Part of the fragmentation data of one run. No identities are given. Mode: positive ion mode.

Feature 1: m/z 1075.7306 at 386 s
# peak_mz	I
184.0521	8
271.1172	100
272.1227	12
289.1263	4
343.1901	5
344.1920	3
387.2148	4
549.3519	38
550.3555	13
551.3534	4

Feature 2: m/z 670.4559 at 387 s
# peak_mz	I
232.1180	2
233.1590	2
282.1362	2
298.1346	2
315.1565	2
328.1443	3
343.1523	3
343.1903	9
389.2408	5
447.2889	4
622.0374	2
667.4476	5
668.4496	2
670.4570	100

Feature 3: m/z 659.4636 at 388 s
# peak_mz	I
117.0648	31
175.1133	14
233.1564	15
314.1633	25
314.1998	15
328.2158	14
359.1873	40
360.1734	17
381.1692	100
382.1723	15
389.2428	25
447.2928	18
505.3297	30
657.4074	24

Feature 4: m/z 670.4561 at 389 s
# peak_mz	I
175.1114	4
232.1168	4
282.1366	5
314.2009	5
315.1597	6
328.1421	5
328.2183	4
356.1453	3
447.2868	4
622.0258	4
667.4167	4
667.4553	4
668.4147	6
670.4567	100

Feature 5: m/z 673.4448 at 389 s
# peak_mz	I
274.1673	4
282.1349	7
312.1804	4
314.2004	12
315.1526	3
328.1466	6
328.2155	11
343.1935	4
346.1566	4
356.1394	4
641.4359	3
670.4554	100
670.9574	93
671.4613	37

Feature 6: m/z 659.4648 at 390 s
# peak_mz	I
117.0637	35
132.0794	35
229.1068	33
231.1215	86
279.2186	91
280.2237	30
314.1641	41
342.1587	54
361.1957	30
381.1696	100
592.3317	55
593.3411	54
624.3687	83
657.4287	72

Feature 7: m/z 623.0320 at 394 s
# peak_mz	I
331.9430	10
351.9505	8
352.9356	5
393.9643	18
413.9688	11
415.9673	11
455.9834	20
457.9808	5
475.9908	16
477.9845	32
540.0045	98
541.0029	8
558.0146	27
623.0311	100

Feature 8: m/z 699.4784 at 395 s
# peak_mz	I
117.0647	2
245.2113	2
263.2200	4
271.1145	6
337.2642	9
359.1856	3
561.4823	5
599.5039	46
600.5060	18
601.5058	4
696.4229	5
696.4951	2
697.4454	6
699.4768	100

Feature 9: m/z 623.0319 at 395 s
# peak_mz	I
289.9297	6
290.9158	6
331.9431	9
351.9505	7
393.9605	19
413.9681	12
415.9644	19
455.9830	16
475.9902	21
477.9847	30
540.0038	81
541.0073	8
558.0145	27
623.0318	100

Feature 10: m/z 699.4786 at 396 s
# peak_mz	I
117.0652	2
186.1031	3
263.2194	4
271.1158	10
337.2637	7
447.2897	3
561.4899	3
599.5044	34
600.5081	16
601.5143	4
621.4221	2
696.4313	2
697.4457	16
699.4778	100

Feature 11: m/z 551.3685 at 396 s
# peak_mz	I
271.1168	100
272.1196	19
549.3578	3
551.3660	23

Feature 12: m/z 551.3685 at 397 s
# peak_mz	I
271.1166	100
272.1200	19
289.1284	3
551.3674	12

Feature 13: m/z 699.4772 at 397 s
# peak_mz	I
157.0818	3
263.2242	7
271.1150	5
337.2666	6
599.5031	38
600.5053	15
601.5094	3
696.4573	5
697.4456	100
699.4752	77

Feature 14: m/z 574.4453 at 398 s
# peak_mz	I
161.1088	3
175.1283	5
185.1119	10
203.1247	22
231.1209	100
232.1249	16
249.1346	6
263.2221	7
271.1185	6
274.1655	4
293.0986	44
294.1043	6
571.4050	6
572.4102	3

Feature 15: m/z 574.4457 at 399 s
# peak_mz	I
109.0742	6
133.0753	7
159.0929	7
187.1316	9
203.1253	22
213.1094	6
231.1211	100
232.1262	12
249.1321	17
271.1145	15
293.1007	26
293.1587	9
295.2076	6
571.4222	11

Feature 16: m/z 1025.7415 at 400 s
# peak_mz	I
268.1092	1
271.1188	2
314.2045	1
321.1842	1
343.1902	4
350.2050	2
352.2003	1
551.3660	2
674.4501	1
1022.6194	2
1023.5976	1
1023.6821	3
1023.7286	4
1025.7418	100

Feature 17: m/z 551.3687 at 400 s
# peak_mz	I
271.1163	100
272.1204	16
549.3497	3
551.3660	12

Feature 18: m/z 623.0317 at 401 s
# peak_mz	I
331.9431	10
351.9497	8
393.9637	13
413.9705	12
415.9653	8
455.9811	12
475.9880	18
477.9870	34
540.0040	79
541.0079	11
558.0128	26
620.4074	12
620.9146	11
623.0334	100

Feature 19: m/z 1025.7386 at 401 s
# peak_mz	I
271.1162	7
302.1612	5
341.1777	3
343.1844	8
357.4284	3
551.3712	5
557.4233	4
644.3613	3
649.3406	4
722.5332	8
737.4124	4
1023.6521	6
1023.7303	19
1025.7408	100

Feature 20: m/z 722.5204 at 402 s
# peak_mz	I
599.5055	1
621.4822	1
622.4871	1
719.4651	1
720.4895	1
722.5203	100

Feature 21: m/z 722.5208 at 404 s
# peak_mz	I
123.0892	1
256.1549	1
439.1836	1
457.2287	1
468.2898	1
542.4557	1
599.5044	2
600.5090	1
621.4819	4
622.4926	1
719.4587	2
720.4650	1
722.5206	100

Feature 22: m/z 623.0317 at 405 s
# peak_mz	I
331.9450	7
342.1563	13
351.9513	8
393.9634	19
413.9727	9
415.9651	7
455.9827	17
457.9776	8
475.9866	18
477.9850	29
540.0023	90
541.0018	7
558.0137	30
623.0309	100

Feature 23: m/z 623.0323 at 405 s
# peak_mz	I
331.9438	8
351.9519	7
352.9362	5
393.9625	20
413.9682	10
415.9671	11
455.9839	18
457.9740	6
475.9900	17
477.9846	33
540.0042	85
541.0048	9
558.0150	30
623.0311	100

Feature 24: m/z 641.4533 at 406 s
# peak_mz	I
230.1373	41
231.1419	13
268.1571	27
296.1509	27
314.1639	100
315.1699	24
316.2134	9
342.1612	87
343.1623	17
357.1731	12
359.1858	31
360.1876	16
362.2210	8
639.4084	31

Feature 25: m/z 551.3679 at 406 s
# peak_mz	I
102.0275	3
123.0120	3
184.8670	5
185.1131	4
231.1220	9
271.1161	100
272.1220	15
273.1162	4
286.1275	4
289.1275	4
313.1696	9
319.1727	5
549.3477	9
551.3668	56

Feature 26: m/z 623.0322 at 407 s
# peak_mz	I
269.9231	5
329.9486	5
331.9449	8
351.9522	7
393.9646	15
413.9663	11
415.9646	15
455.9795	15
475.9880	17
477.9853	31
540.0040	86
541.0068	7
558.0143	28
623.0317	100

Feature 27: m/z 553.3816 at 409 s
# peak_mz	I
115.0855	1
173.1331	3
271.1181	9
272.1237	3
273.1323	2
275.1473	2
313.1668	2
321.2305	2
550.3826	1
550.6245	10
551.2588	1
551.3652	14
551.6244	5
553.3801	100

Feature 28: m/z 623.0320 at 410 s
# peak_mz	I
331.9415	8
351.9507	6
393.9643	15
413.9668	13
415.9661	11
455.9819	17
457.9866	4
475.9884	22
477.9868	29
540.0027	90
541.0068	9
558.0168	27
606.4119	5
623.0314	100

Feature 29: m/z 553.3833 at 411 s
# peak_mz	I
184.8692	7
230.1343	4
271.1162	61
272.1197	9
273.1294	5
313.1722	15
319.1788	4
535.3796	9
550.6262	37
551.2737	4
551.3074	5
551.3636	100
551.6319	26
553.3809	86

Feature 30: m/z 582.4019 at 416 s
# peak_mz	I
115.0838	1
173.1331	1
177.1063	1
243.1937	1
256.1550	1
265.0975	1
282.2677	1
283.2576	1
293.2351	2
300.1479	1
302.1615	4
319.1741	1
580.5103	1
582.4011	100

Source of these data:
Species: Russula americana or rhodocephala
Instrument: impact HD
Study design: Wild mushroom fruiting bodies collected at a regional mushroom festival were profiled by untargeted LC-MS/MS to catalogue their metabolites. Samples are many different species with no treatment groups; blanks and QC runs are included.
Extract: methanol
Setting: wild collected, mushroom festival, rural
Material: mushroom fruiting body tissue
Study: Mount Pisgah Mushrooms 2019 Samples
